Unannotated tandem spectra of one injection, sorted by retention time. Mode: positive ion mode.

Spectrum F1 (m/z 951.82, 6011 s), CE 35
329.19(7); 373.36(2); 431.43(2); 449.40(3); 477.35(2); 483.43(2); 569.40(4); 585.31(2)
627.47(2); 653.43(2); 655.19(1); 656.76(2); 671.95(1); 681.46(2); 697.62(5); 698.53(2)
723.01(2); 723.78(56); 724.86(100); 728.50(1); 741.82(2); 742.52(2); 743.39(2); 751.81(1)
779.86(17); 780.93(43); 811.67(2); 831.24(15); 849.61(2); 879.91(3); 896.45(6); 909.44(3)
935.29(42); 935.99(2); 937.07(11); 937.99(3)

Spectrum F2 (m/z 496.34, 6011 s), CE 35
184.08(72); 270.79(1); 283.10(4); 295.28(3); 351.50(1); 374.93(2); 383.34(2); 389.51(1)
435.55(1); 446.88(1); 450.48(1); 451.10(1); 464.92(5); 465.60(6); 466.53(1); 477.32(4)
478.44(100); 479.24(9)

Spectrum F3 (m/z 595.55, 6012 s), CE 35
247.31(2); 265.07(2); 323.38(2); 325.20(1); 346.92(1); 367.33(1); 401.28(3); 409.02(2)
420.97(1); 444.54(3); 463.16(2); 489.33(1); 507.41(1); 538.46(1); 567.73(3); 577.50(100)
578.33(4); 595.54(8)

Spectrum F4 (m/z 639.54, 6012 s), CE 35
328.38(1); 389.29(2); 411.40(56); 412.51(32); 429.13(11); 430.16(9); 440.61(2); 452.87(2)
467.53(100); 468.49(82); 484.49(5); 485.21(30); 486.21(17); 507.12(3); 507.88(2); 508.80(2)
541.66(1); 612.79(2); 622.17(3); 622.84(1); 623.52(1)

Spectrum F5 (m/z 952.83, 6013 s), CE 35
280.16(2); 309.21(2); 329.36(4); 353.23(4); 397.15(5); 417.27(3); 446.82(3); 461.15(1)
477.61(2); 567.66(3); 593.39(2); 611.54(2); 639.67(2); 641.78(2); 652.72(2); 653.50(4)
671.84(2); 697.49(3); 702.60(2); 716.90(2); 723.76(78); 724.74(100); 725.44(2); 746.74(2)
779.75(20); 780.94(53); 803.85(2); 831.25(21); 847.47(2); 852.25(3); 873.43(2); 916.51(2)
920.77(3); 934.44(8); 935.30(43); 936.61(19)

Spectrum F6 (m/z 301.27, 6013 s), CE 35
99.97(8); 110.20(11); 172.38(15); 183.93(3); 194.91(5); 203.06(9); 213.93(5); 227.20(14)
239.13(19); 242.17(11); 253.07(57); 257.97(16); 266.75(10); 269.91(13); 270.98(57); 274.10(24)
283.95(100); 284.84(57); 287.04(11)

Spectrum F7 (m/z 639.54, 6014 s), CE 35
283.49(1); 389.37(2); 411.45(60); 412.53(34); 428.49(2); 429.10(15); 430.08(9); 451.41(1)
467.46(100); 468.50(65); 485.08(37); 486.14(20); 507.88(1); 611.53(2); 612.60(4); 621.55(1)
622.37(1); 623.33(1)

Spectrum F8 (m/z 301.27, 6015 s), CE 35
135.96(11); 169.31(15); 170.30(3); 196.15(12); 211.05(16); 243.31(8); 244.06(8); 253.00(37)
257.09(30); 259.98(30); 261.00(31); 261.95(22); 271.20(17); 284.30(70); 285.04(100); 286.21(8)

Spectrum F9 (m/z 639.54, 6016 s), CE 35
241.03(1); 260.96(1); 328.06(1); 352.06(2); 371.49(2); 373.14(2); 389.39(5); 390.17(2)
405.92(2); 406.91(1); 411.50(49); 412.51(43); 429.02(15); 430.22(10); 440.61(1); 452.03(1)
467.49(68); 468.51(100); 469.30(1); 484.31(2); 485.40(27); 486.28(21); 495.50(3); 508.52(3)
509.30(2); 524.55(1); 538.78(2); 551.47(1); 591.66(4); 604.30(1); 605.12(3); 611.73(4)
612.73(2); 621.82(14); 622.73(3); 623.49(3)

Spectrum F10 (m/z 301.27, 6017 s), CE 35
155.18(25); 161.07(8); 167.79(14); 199.19(14); 201.43(15); 207.15(14); 242.47(8); 255.84(13)
267.03(15); 271.17(27); 284.30(100); 285.08(27)

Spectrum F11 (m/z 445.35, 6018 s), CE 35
138.01(5); 149.33(6); 156.98(11); 183.09(7); 195.25(6); 225.97(4); 245.25(10); 255.90(9)
260.26(11); 274.90(9); 277.63(23); 283.29(5); 289.92(15); 291.79(13); 297.39(11); 300.91(15)
303.88(9); 315.25(8); 323.48(16); 329.26(7); 343.31(12); 345.18(16); 356.97(27); 373.32(11)
375.36(23); 384.02(12); 385.23(5); 395.57(18); 401.16(12); 408.43(10); 409.47(12); 411.30(20)
414.21(5); 426.80(37); 427.60(100); 428.27(15)

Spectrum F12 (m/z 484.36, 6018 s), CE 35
160.98(6); 176.02(4); 190.43(8); 216.24(8); 217.31(12); 219.24(4); 224.21(8); 234.00(6)
240.27(4); 256.24(21); 256.89(4); 262.98(4); 267.18(4); 284.30(4); 286.25(10); 296.28(5)
317.54(7); 345.98(5); 349.14(4); 351.13(11); 353.56(15); 368.35(6); 381.53(4); 392.42(6)
396.38(3); 400.31(7); 435.09(30); 437.36(4); 438.70(5); 442.96(8); 449.39(100); 452.22(18)
453.33(33); 454.72(10); 466.25(97); 467.12(69)

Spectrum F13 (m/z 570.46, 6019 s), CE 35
227.51(1); 257.09(2); 265.08(3); 271.10(1); 283.57(1); 309.23(4); 315.13(2); 331.12(2)
337.16(2); 353.01(1); 363.65(1); 371.22(8); 408.41(1); 421.48(3); 434.61(1); 437.57(1)
451.34(2); 465.28(4); 482.43(1); 489.46(3); 502.73(2); 503.55(3); 509.53(3); 517.35(3)
521.16(2); 526.39(2); 535.42(1); 541.49(1); 552.63(29); 553.34(100)

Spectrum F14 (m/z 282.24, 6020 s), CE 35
80.96(23); 99.08(28); 148.89(10); 157.97(8); 170.17(32); 176.32(10); 181.08(28); 182.07(15)
207.86(25); 212.13(33); 220.26(18); 224.65(31); 226.42(13); 240.16(8); 246.69(79); 247.47(24)
250.08(27); 251.20(24); 264.16(33); 265.08(100); 266.24(27)

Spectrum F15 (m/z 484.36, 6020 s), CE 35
159.09(8); 178.30(8); 193.00(13); 216.06(25); 228.81(12); 238.43(32); 246.32(8); 254.36(11)
256.33(67); 309.84(9); 310.94(16); 312.06(16); 313.57(8); 340.13(8); 351.47(24); 364.83(9)
367.19(16); 370.33(32); 373.05(8); 378.32(11); 381.56(10); 382.56(14); 394.34(16); 414.27(19)
416.65(12); 427.56(10); 431.12(10); 435.28(19); 438.32(19); 440.44(11); 443.17(17); 448.87(29)
449.50(89); 453.04(12); 466.22(99); 467.17(100)

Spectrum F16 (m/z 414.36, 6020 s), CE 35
162.93(1); 213.31(2); 278.32(3); 283.25(3); 297.20(6); 320.13(4); 325.35(2); 339.24(1)
365.78(3); 368.28(1); 384.68(2); 394.79(1); 396.31(100); 397.06(6)

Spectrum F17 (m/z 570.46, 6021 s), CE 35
221.18(3); 229.39(1); 236.30(2); 265.04(1); 267.17(1); 271.13(2); 366.25(1); 369.45(2)
371.31(18); 375.36(1); 383.61(1); 417.33(1); 421.29(2); 422.01(1); 434.95(1); 437.24(1)
438.88(4); 464.58(2); 465.55(2); 481.28(1); 510.36(2); 511.42(2); 514.81(5); 534.99(2)
539.51(3); 551.45(3); 553.23(100); 554.02(1)

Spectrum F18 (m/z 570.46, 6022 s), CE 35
194.22(1); 221.11(1); 264.93(3); 271.22(2); 315.10(4); 349.41(1); 353.16(2); 358.89(1)
371.24(12); 421.22(3); 434.97(1); 465.30(1); 477.18(2); 485.35(1); 498.96(1); 509.64(1)
510.90(1); 515.42(1); 521.27(4); 538.93(2); 552.20(11); 553.31(100)

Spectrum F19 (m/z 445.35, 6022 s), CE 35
201.12(8); 209.09(9); 221.32(8); 225.29(8); 257.21(11); 259.26(12); 263.35(8); 268.97(17)
273.18(13); 277.15(15); 282.70(16); 296.25(15); 297.29(18); 298.10(24); 308.97(10); 323.37(11)
334.75(15); 343.23(38); 347.26(8); 353.64(16); 357.19(20); 359.17(38); 360.95(21); 373.15(28)
381.64(10); 384.20(8); 385.40(13); 387.32(8); 395.63(17); 399.32(21); 409.21(55); 411.36(23)
426.54(49); 427.42(100); 429.38(8); 445.43(16)

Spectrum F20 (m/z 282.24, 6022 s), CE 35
80.85(15); 121.15(15); 123.04(37); 123.95(34); 149.19(9); 174.00(15); 184.22(10); 221.11(43)
247.10(100); 250.25(25); 251.22(30); 264.16(9); 265.14(12)

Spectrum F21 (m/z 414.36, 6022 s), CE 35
368.36(1); 378.41(2); 396.37(100); 397.39(1)

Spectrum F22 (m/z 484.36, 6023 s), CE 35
188.16(2); 216.19(3); 220.21(1); 228.46(2); 235.26(3); 243.34(2); 254.07(3); 256.27(4)
298.23(2); 299.63(2); 336.37(2); 344.26(3); 349.09(3); 351.50(4); 356.03(2); 364.49(2)
375.33(2); 381.21(3); 394.06(2); 414.67(2); 419.95(6); 421.11(2); 428.46(2); 430.43(2)
434.70(8); 435.39(4); 438.19(8); 439.40(4); 441.66(3); 443.84(1); 449.36(100); 450.30(2)
452.07(2); 453.19(5); 466.27(21); 467.35(46)

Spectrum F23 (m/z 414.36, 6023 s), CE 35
376.43(2); 396.36(100)

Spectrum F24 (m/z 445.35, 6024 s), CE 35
217.11(15); 233.15(9); 237.95(11); 241.38(18); 243.32(41); 269.76(28); 279.68(17); 286.88(9)
296.68(12); 297.50(19); 330.86(18); 339.32(6); 355.69(8); 359.37(15); 399.13(29); 411.51(81)
426.19(20); 427.38(100); 445.39(11)

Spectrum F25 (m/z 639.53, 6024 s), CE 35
238.20(2); 325.30(2); 371.19(7); 372.65(2); 383.38(40); 387.09(2); 389.50(16); 401.07(9)
406.65(8); 411.40(100); 412.03(3); 427.55(2); 429.03(20); 439.51(3); 457.33(13); 466.96(7)
467.57(98); 470.57(2); 483.19(3); 484.65(10); 485.27(13); 495.48(59); 507.55(4); 512.59(2)
513.40(18); 514.44(3); 524.22(3); 542.52(2); 551.57(7); 553.75(5); 565.41(5); 569.29(13)
603.60(6); 611.55(15); 621.46(40); 622.66(5)

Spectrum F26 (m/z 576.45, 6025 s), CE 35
263.31(4); 295.37(3); 309.27(3); 311.19(5); 318.04(3); 333.28(6); 353.33(3); 358.44(3)
367.33(3); 392.86(3); 405.17(3); 409.45(21); 427.40(100); 441.47(3); 442.20(3); 444.94(26)
459.20(3); 460.27(3); 463.36(9); 463.98(3); 469.73(5); 472.43(6); 474.04(4); 487.60(6)
499.84(3); 502.07(3); 516.66(5); 517.86(10); 518.53(7); 525.43(4); 527.30(6); 545.29(3)
557.50(19); 558.43(17); 559.26(14); 576.37(4)

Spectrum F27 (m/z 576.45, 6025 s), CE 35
272.20(3); 311.21(5); 322.23(3); 326.49(3); 329.75(5); 333.29(7); 334.38(8); 355.61(7)
395.45(3); 399.48(4); 409.53(36); 424.97(3); 426.71(8); 427.31(100); 444.51(8); 445.21(29)
461.66(5); 463.53(14); 469.49(3); 472.53(7); 474.55(3); 475.59(4); 482.77(3); 487.38(8)
515.63(9); 517.42(6); 518.40(4); 527.37(8); 530.65(4); 531.42(4); 532.88(5); 540.27(5)
545.39(4); 557.83(19); 558.57(30); 559.53(14)

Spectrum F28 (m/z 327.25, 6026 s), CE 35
94.97(6); 108.93(4); 110.83(3); 123.07(2); 125.01(2); 128.80(2); 137.24(4); 140.81(3)
144.79(3); 152.99(2); 155.10(7); 165.12(9); 169.19(5); 175.23(3); 183.05(38); 186.31(3)
195.38(2); 197.19(2); 199.28(2); 205.16(2); 213.04(6); 221.19(2); 227.26(11); 233.02(2)
239.35(3); 242.32(2); 249.21(15); 251.02(3); 270.98(2); 273.28(4); 281.31(7); 291.29(3)
299.29(2); 309.20(100); 310.21(2); 327.00(4)

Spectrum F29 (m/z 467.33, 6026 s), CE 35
172.83(4); 178.06(3); 235.19(4); 239.15(3); 240.37(4); 267.22(18); 279.10(4); 284.34(7)
292.96(5); 295.29(50); 317.43(2); 320.03(4); 323.44(11); 324.17(3); 329.74(3); 335.20(5)
346.53(2); 349.41(2); 351.30(100); 352.32(5); 360.65(6); 365.18(3); 376.18(4); 378.09(3)
379.16(7); 407.83(3); 409.34(9); 410.21(3); 421.36(19); 431.14(9); 432.29(2); 435.30(5)
436.47(9); 439.29(3); 449.41(51); 450.51(4)

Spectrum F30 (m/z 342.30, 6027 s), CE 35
132.05(29); 266.34(2); 293.23(5); 296.09(38); 324.22(100); 325.38(1)

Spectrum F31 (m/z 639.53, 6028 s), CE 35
270.94(3); 299.43(2); 336.02(2); 367.48(2); 369.29(5); 371.25(3); 373.28(2); 381.40(2)
383.45(72); 387.03(2); 389.05(6); 389.67(3); 401.15(21); 406.39(3); 407.16(4); 411.31(21)
415.36(2); 429.13(3); 439.48(2); 457.41(16); 467.57(21); 485.04(6); 495.50(100); 509.30(3)
513.04(48); 533.52(2); 551.68(2); 553.24(2); 567.47(2); 569.46(17); 593.45(2); 595.36(2)
603.48(3); 611.67(7); 621.57(22); 622.81(2)

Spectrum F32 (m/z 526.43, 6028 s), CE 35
221.10(1); 309.15(2); 315.12(3); 327.24(6); 421.46(1); 477.13(2); 490.49(1); 508.22(6)
509.39(100)

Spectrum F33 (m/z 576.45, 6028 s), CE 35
172.96(6); 174.90(12); 185.19(6); 201.29(6); 217.27(5); 249.23(6); 311.18(13); 313.35(6)
323.06(12); 324.11(6); 333.64(7); 409.39(58); 425.34(5); 426.98(97); 427.59(100); 429.45(10)
431.59(7); 445.01(82); 460.25(7); 461.09(8); 463.60(8); 468.42(6); 473.70(5); 487.89(6)
488.56(6); 494.22(8); 500.32(4); 509.56(13); 515.53(9); 518.62(19); 540.97(11); 544.43(5)
557.88(27); 558.58(32); 559.48(16); 576.79(18)

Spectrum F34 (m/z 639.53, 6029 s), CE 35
242.98(2); 253.18(1); 341.49(1); 367.53(2); 369.28(1); 371.16(1); 381.28(1); 383.39(62)
389.34(9); 400.99(18); 406.80(2); 411.49(6); 429.40(2); 457.37(15); 465.22(1); 467.57(7)
485.05(2); 493.39(1); 495.49(100); 509.32(1); 512.49(4); 513.27(24); 535.68(1); 551.26(3)
569.39(17); 577.02(1); 581.46(2); 603.16(1); 607.34(1); 611.69(4); 620.85(2); 621.58(17)

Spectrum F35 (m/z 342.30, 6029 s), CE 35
104.20(1); 117.92(1); 132.02(23); 266.41(1); 275.22(1); 278.29(1); 293.25(3); 294.62(2)
295.59(2); 296.20(40); 306.70(1); 311.15(2); 324.12(100)

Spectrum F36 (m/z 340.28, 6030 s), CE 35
107.05(2); 108.97(4); 112.22(1); 116.10(2); 123.06(4); 125.90(2); 135.06(6); 137.12(3)
143.07(3); 149.04(10); 151.01(7); 163.03(6); 165.00(7); 167.14(2); 168.12(1); 172.08(3)
181.87(2); 210.06(2); 214.14(1); 224.08(2); 228.06(2); 242.11(2); 247.32(92); 256.27(10)
258.11(2); 265.23(100); 266.40(2); 270.11(8); 280.07(2); 284.21(3); 294.37(22); 297.23(2)
298.53(6); 322.28(30); 323.25(2); 325.13(2)

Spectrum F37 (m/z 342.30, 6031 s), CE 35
103.97(1); 117.98(3); 132.03(34); 142.98(1); 197.04(1); 230.08(1); 238.37(1); 248.43(2)
253.13(2); 257.17(1); 265.45(2); 266.34(4); 267.40(2); 275.26(1); 279.04(2); 293.28(2)
296.04(41); 298.43(1); 299.94(2); 311.24(2); 314.34(1); 323.58(16); 324.31(100)

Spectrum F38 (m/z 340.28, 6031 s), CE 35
115.92(2); 121.07(4); 122.96(2); 126.09(1); 135.02(5); 148.98(6); 151.08(8); 153.30(3)
163.14(2); 165.21(2); 177.10(2); 179.21(1); 180.91(2); 185.94(4); 191.20(3); 193.19(1)
200.01(4); 205.23(2); 214.16(6); 242.25(3); 245.47(1); 247.31(87); 256.25(6); 262.81(2)
265.21(100); 270.29(7); 280.23(6); 293.79(6); 294.44(18); 298.21(3); 303.41(1); 309.26(2)
312.23(1); 322.24(43); 323.21(2); 340.47(5)

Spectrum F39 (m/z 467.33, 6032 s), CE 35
154.97(2); 239.11(8); 257.02(3); 267.30(11); 277.20(6); 284.22(2); 295.28(77); 298.07(2)
299.00(3); 308.53(5); 309.26(4); 321.23(2); 323.34(9); 337.90(3); 340.26(3); 341.23(4)
351.31(100); 352.33(3); 353.09(3); 367.25(5); 379.28(4); 382.44(3); 383.36(2); 392.43(2)
395.17(2); 397.62(3); 407.47(8); 419.31(2); 421.35(8); 422.27(4); 425.61(2); 435.32(3)
436.03(6); 448.95(10); 449.55(27); 452.34(4)

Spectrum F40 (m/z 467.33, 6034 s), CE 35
165.27(4); 192.21(8); 193.27(10); 221.03(14); 226.95(5); 229.26(3); 235.55(16); 245.25(6)
249.23(6); 267.27(23); 277.26(4); 295.12(71); 297.32(14); 301.39(13); 309.36(9); 312.90(21)
314.11(8); 318.09(15); 323.25(12); 351.22(74); 361.35(6); 365.25(7); 378.41(10); 379.39(19)
404.45(5); 409.39(17); 448.48(14); 449.45(100); 450.27(11); 457.83(24)

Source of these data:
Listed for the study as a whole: food metagenome, blank sample
Instrument: LTQ-FT (Thermo Fisher Scientific)
This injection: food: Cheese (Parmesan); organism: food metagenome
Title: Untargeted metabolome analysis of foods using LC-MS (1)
